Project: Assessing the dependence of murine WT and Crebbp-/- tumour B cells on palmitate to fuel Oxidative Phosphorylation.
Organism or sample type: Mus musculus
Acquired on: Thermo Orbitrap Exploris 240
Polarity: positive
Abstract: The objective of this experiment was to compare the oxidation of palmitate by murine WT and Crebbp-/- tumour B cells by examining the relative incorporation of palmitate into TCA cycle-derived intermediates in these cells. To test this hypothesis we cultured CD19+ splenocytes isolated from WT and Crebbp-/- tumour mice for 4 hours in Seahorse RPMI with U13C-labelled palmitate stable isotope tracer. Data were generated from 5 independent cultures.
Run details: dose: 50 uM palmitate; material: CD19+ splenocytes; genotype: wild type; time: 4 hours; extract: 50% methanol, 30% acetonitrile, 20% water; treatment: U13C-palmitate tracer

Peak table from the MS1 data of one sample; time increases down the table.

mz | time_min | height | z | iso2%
299.160 | 8.29 | 5.2e4 | - | -
240.171 | 8.29 | 5.0e4 | - | -
360.181 | 8.29 | 4.7e4 | - | -
482.405 | 8.29 | 4.4e4 | - | -
154.044 | 8.29 | 4.2e4 | - | -
446.169 | 8.31 | 2.0e5 | - | -
461.139 | 8.31 | 1.5e5 | - | -
656.253 | 8.31 | 1.4e5 | 1 | -
198.128 | 8.31 | 4.2e4 | - | -
325.610 | 8.32 | 1.5e5 | - | -
184.065 | 8.32 | 1.4e5 | - | -
447.161 | 8.32 | 1.3e5 | - | -
228.037 | 8.32 | 9.1e4 | - | -
245.150 | 8.32 | 8.9e4 | - | -
495.120 | 8.32 | 8.4e4 | - | -
855.741 | 8.32 | 6.2e4 | - | -
367.130 | 8.32 | 6.1e4 | - | -
225.123 | 8.32 | 5.7e4 | - | -
185.117 | 8.32 | 5.2e4 | - | -
301.127 | 8.32 | 4.7e4 | - | -
363.999 | 8.32 | 4.5e4 | - | -
175.133 | 8.32 | 4.2e4 | - | -
417.143 | 8.34 | 4.2e5 | 1 | -
389.122 | 8.34 | 1.9e5 | - | -
213.101 | 8.34 | 1.7e5 | - | -
184.080 | 8.34 | 1.6e5 | - | -
513.139 | 8.34 | 1.2e5 | - | -
531.137 | 8.34 | 8.8e4 | - | -
184.086 | 8.34 | 8.6e4 | - | -
297.588 | 8.34 | 7.6e4 | - | -
350.588 | 8.34 | 7.5e4 | - | -
587.249 | 8.34 | 7.4e4 | - | -
174.112 | 8.34 | 4.7e4 | - | -
135.048 | 8.36 | 9.7e5 | - | -
473.139 | 8.36 | 4.2e5 | 1 | -
427.106 | 8.36 | 3.9e5 | 1 | -
222.029 | 8.36 | 1.6e5 | - | -
491.157 | 8.36 | 1.5e5 | - | -
329.005 | 8.36 | 9.9e4 | - | -
86.097 | 8.36 | 8.7e4 | - | -
606.250 | 8.36 | 7.6e4 | - | -
339.108 | 8.36 | 7.3e4 | - | -
449.088 | 8.36 | 5.5e4 | - | -
148.095 | 8.36 | 4.5e4 | - | -
455.128 | 8.36 | 4.4e4 | - | -
137.055 | 8.37 | 1.0e6 | - | -
118.086 | 8.37 | 7.1e5 | - | -
284.033 | 8.37 | 2.9e5 | - | -
311.599 | 8.37 | 1.1e5 | - | -
377.151 | 8.37 | 1.0e5 | - | -
582.273 | 8.37 | 7.6e4 | - | -
125.000 | 8.37 | 6.4e4 | - | -
270.148 | 8.37 | 6.1e4 | - | -
340.096 | 8.37 | 5.4e4 | - | -
465.984 | 8.37 | 4.9e4 | - | -
447.692 | 8.37 | 4.6e4 | - | -
138.058 | 8.39 | 5.1e5 | - | -
263.050 | 8.39 | 2.2e5 | - | -
361.075 | 8.39 | 1.7e5 | 1 | -
339.093 | 8.39 | 1.1e5 | - | -
341.100 | 8.39 | 6.5e4 | - | -
246.156 | 8.39 | 6.1e4 | - | -
212.073 | 8.39 | 4.8e4 | - | -
444.002 | 8.39 | 4.5e4 | - | -
213.185 | 8.39 | 4.5e4 | - | -
526.432 | 8.39 | 4.3e4 | - | -
176.103 | 8.40 | 8.8e4 | - | -
226.993 | 8.40 | 6.0e4 | - | -
363.082 | 8.40 | 5.6e4 | - | -
383.204 | 8.40 | 5.5e4 | - | -
364.085 | 8.40 | 4.4e4 | - | -
340.028 | 8.42 | 4.4e5 | 1 | -
162.076 | 8.42 | 2.7e5 | - | -
118.041 | 8.42 | 1.3e5 | - | -
214.102 | 8.42 | 1.2e5 | - | -
345.133 | 8.42 | 8.6e4 | - | -
212.023 | 8.42 | 8.4e4 | - | -
119.044 | 8.42 | 8.3e4 | - | -
366.025 | 8.42 | 6.4e4 | - | -
551.116 | 8.42 | 5.0e4 | - | -
126.137 | 8.42 | 5.0e4 | - | -
209.154 | 8.42 | 4.7e4 | - | -
90.046 | 8.43 | 2.4e5 | - | -
308.039 | 8.43 | 1.2e5 | - | -
307.036 | 8.43 | 1.0e5 | - | -
425.045 | 8.43 | 7.9e4 | - | -
442.080 | 8.43 | 7.8e4 | - | -
309.043 | 8.43 | 6.6e4 | - | -
252.049 | 8.43 | 6.5e4 | - | -
440.074 | 8.43 | 6.0e4 | - | -
76.030 | 8.43 | 6.0e4 | - | -
347.140 | 8.43 | 5.0e4 | - | -
138.058 | 8.45 | 7.3e5 | - | -
88.039 | 8.45 | 6.8e5 | - | -
116.034 | 8.45 | 2.7e5 | - | -
89.043 | 8.45 | 2.4e5 | - | -
180.015 | 8.45 | 1.7e5 | - | -
74.024 | 8.45 | 1.4e5 | - | -
305.029 | 8.45 | 1.2e5 | - | -
212.137 | 8.45 | 1.1e5 | - | -
